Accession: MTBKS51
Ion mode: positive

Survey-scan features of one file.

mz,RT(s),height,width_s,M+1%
632.600,951,1.1e2,14,-
545.467,951,1.0e2,3,-
650.641,951,9.1e1,10,-
644.590,951,9.1e1,3,-
397.337,951,8.3e1,6,-
659.514,951,7.7e1,5,-
635.597,951,7.7e1,5,-
351.266,951,7.4e1,32,-
380.325,951,6.9e1,4,-
542.548,951,5.2e1,13,-
652.673,951,4.8e1,4,-
498.492,952,1.4e2,38,-
533.461,952,1.4e2,2,-
493.441,952,1.3e2,51,-
377.289,952,8.9e1,9,-
426.378,952,7.9e1,4,-
626.548,952,7.9e1,4,-
657.550,952,7.5e1,5,-
455.334,952,6.6e1,11,-
273.162,952,5.8e1,27,-
102.089,952,5.7e1,9,-
361.248,952,4.3e1,5,-
249.182,952,4.2e1,7,-
577.532,952,1.4e2,20,-
408.923,952,1.3e2,9,24
515.418,952,1.1e2,6,-
616.566,952,1.0e2,21,-
419.326,952,9.4e1,14,-
613.505,952,8.7e1,6,-
365.279,952,8.7e1,7,-
397.215,952,8.3e1,4,-
527.527,952,7.9e1,11,-
540.429,952,7.7e1,9,-
455.343,952,7.3e1,4,-
412.373,952,5.4e1,5,-
678.670,952,5.3e1,10,-
514.525,952,4.9e1,5,-
581.459,952,4.8e1,4,-
432.334,952,4.6e1,9,-
666.676,952,4.5e1,6,-
570.583,952,4.0e1,6,-
571.472,953,1.5e2,18,-
424.361,953,1.3e2,17,-
519.456,953,1.3e2,3,-
437.369,953,1.2e2,22,-
503.417,953,1.2e2,22,-
584.489,953,1.2e2,6,-
363.268,953,1.0e2,9,-
603.542,953,1.0e2,10,-
746.560,953,8.7e1,19,-
141.981,953,7.3e1,15,-
354.285,953,7.0e1,18,-
631.495,953,6.6e1,3,-
625.637,953,5.6e1,6,-
579.443,953,5.3e1,5,-
598.619,953,4.9e1,4,-
327.262,953,4.4e1,5,-
715.194,953,3.9e1,4,-
433.343,953,1.4e2,18,-
495.455,953,1.3e2,15,-
702.534,953,1.3e2,33,-
452.393,953,1.2e2,8,-
473.366,953,1.2e2,22,-
436.366,953,1.2e2,5,-
527.416,953,1.0e2,6,-
464.396,953,1.0e2,6,-
589.538,953,9.2e1,5,-
471.362,953,8.7e1,8,-
513.404,953,8.4e1,4,-
143.959,953,8.4e1,24,-
474.374,953,6.7e1,7,-
609.610,953,6.4e1,4,-
112.516,953,5.9e1,18,-
652.662,953,5.8e1,4,-
686.650,953,4.6e1,6,-
381.318,953,4.2e1,10,-
542.434,954,1.4e2,35,-
561.499,954,1.3e2,10,-
656.547,954,9.9e1,5,-
611.502,954,7.4e1,11,-
514.416,954,6.4e1,5,-
660.488,954,6.4e1,3,-
699.586,954,6.0e1,5,-
711.587,954,4.6e1,4,-
449.369,954,1.3e2,15,-
612.526,954,1.2e2,14,-
422.355,954,1.1e2,25,-
662.638,954,8.8e1,8,-
488.398,954,8.6e1,8,-
698.603,954,7.5e1,3,-
667.560,954,7.4e1,7,-
486.378,954,6.4e1,9,-
571.464,955,1.4e2,12,-
518.452,955,1.4e2,16,-
637.632,955,7.7e1,6,-
408.352,955,7.5e1,7,-
389.278,955,5.4e1,5,-
371.275,955,5.3e1,4,-
349.277,955,5.1e1,5,-
472.470,955,3.9e1,5,-
724.634,955,3.7e1,5,-
384.348,955,3.5e1,3,-
526.424,955,1.5e2,37,-
509.470,955,1.4e2,45,-
573.475,955,1.4e2,6,-
497.471,955,1.3e2,17,-
618.572,955,1.2e2,5,-
489.403,955,1.2e2,12,-
483.450,955,1.0e2,17,-
380.316,955,8.6e1,10,-
513.510,955,7.0e1,5,-
500.396,955,5.7e1,6,-
528.547,955,4.8e1,5,-
401.285,956,1.3e2,5,-
459.348,956,1.2e2,38,-
443.331,956,1.1e2,18,47
516.435,956,9.5e1,14,-
616.458,956,9.2e1,11,-
568.461,956,8.9e1,6,-
415.295,956,7.2e1,11,-
621.593,956,6.2e1,4,-
336.285,956,4.7e1,8,-
428.415,956,3.4e1,3,-
477.404,956,1.2e2,18,-
612.511,956,1.2e2,3,-
451.386,956,1.1e2,5,-
481.437,956,1.1e2,15,-
476.404,956,8.7e1,6,-
353.280,956,7.9e1,7,-
671.567,956,7.3e1,7,-
442.427,956,4.7e1,3,-
413.274,956,4.6e1,6,-
678.234,956,3.9e1,4,-
556.443,957,1.3e2,7,-
490.419,957,1.1e2,17,-
530.452,957,1.1e2,12,-
670.574,957,9.6e1,10,-
486.389,957,6.9e1,6,-
341.277,957,6.3e1,6,-
610.498,957,5.3e1,6,-
485.477,957,4.2e1,8,-
482.822,957,4.2e1,4,-
495.358,957,3.7e1,8,-
563.523,957,1.3e2,7,-
584.493,957,1.2e2,5,-
555.566,957,5.8e1,8,-
690.652,957,5.8e1,3,-
146.982,957,5.6e1,7,-
403.291,957,4.7e1,6,-
402.280,957,4.1e1,5,-
539.523,958,1.4e2,27,-
545.464,958,1.2e2,6,-
585.491,958,1.0e2,9,-
621.604,958,6.7e1,4,-
688.658,958,6.3e1,14,-
472.372,958,6.1e1,5,-
528.537,958,6.0e1,6,-
291.248,958,5.7e1,13,-
313.232,958,5.5e1,6,-
449.374,958,1.3e2,5,-
559.477,958,1.2e2,3,-
488.388,958,7.8e1,5,-
644.600,958,7.6e1,4,-
638.648,958,7.5e1,5,-
456.440,958,7.2e1,7,-
569.575,958,6.4e1,4,-
701.561,958,5.7e1,8,-
521.473,959,1.4e2,4,-
463.384,959,1.2e2,20,-
464.403,959,1.1e2,7,-
478.421,959,1.0e2,8,-
658.616,959,7.4e1,6,-
389.273,959,6.9e1,5,-
499.497,959,6.2e1,10,-
647.612,959,6.1e1,3,-
686.185,959,5.1e1,10,-
650.534,959,5.0e1,5,-
717.553,959,4.6e1,4,-
424.364,959,1.4e2,5,-
608.595,959,1.3e2,9,56
379.297,959,1.1e2,14,-
516.429,959,1.0e2,9,-
285.293,959,9.8e1,7,-
684.584,959,8.9e1,8,-
502.408,959,8.7e1,7,-
462.396,959,8.4e1,4,-
367.300,959,8.0e1,7,-
431.325,959,7.5e1,6,-
568.454,959,7.0e1,4,-
497.373,959,6.0e1,6,-
649.638,959,5.5e1,9,-
554.425,959,5.2e1,4,-
556.577,959,4.4e1,7,-
544.472,960,1.1e2,3,-
363.273,960,9.6e1,9,-
569.449,960,9.5e1,5,-
621.591,960,7.9e1,4,-
595.586,960,7.7e1,3,-
674.499,960,5.4e1,4,-
402.288,960,5.2e1,10,-
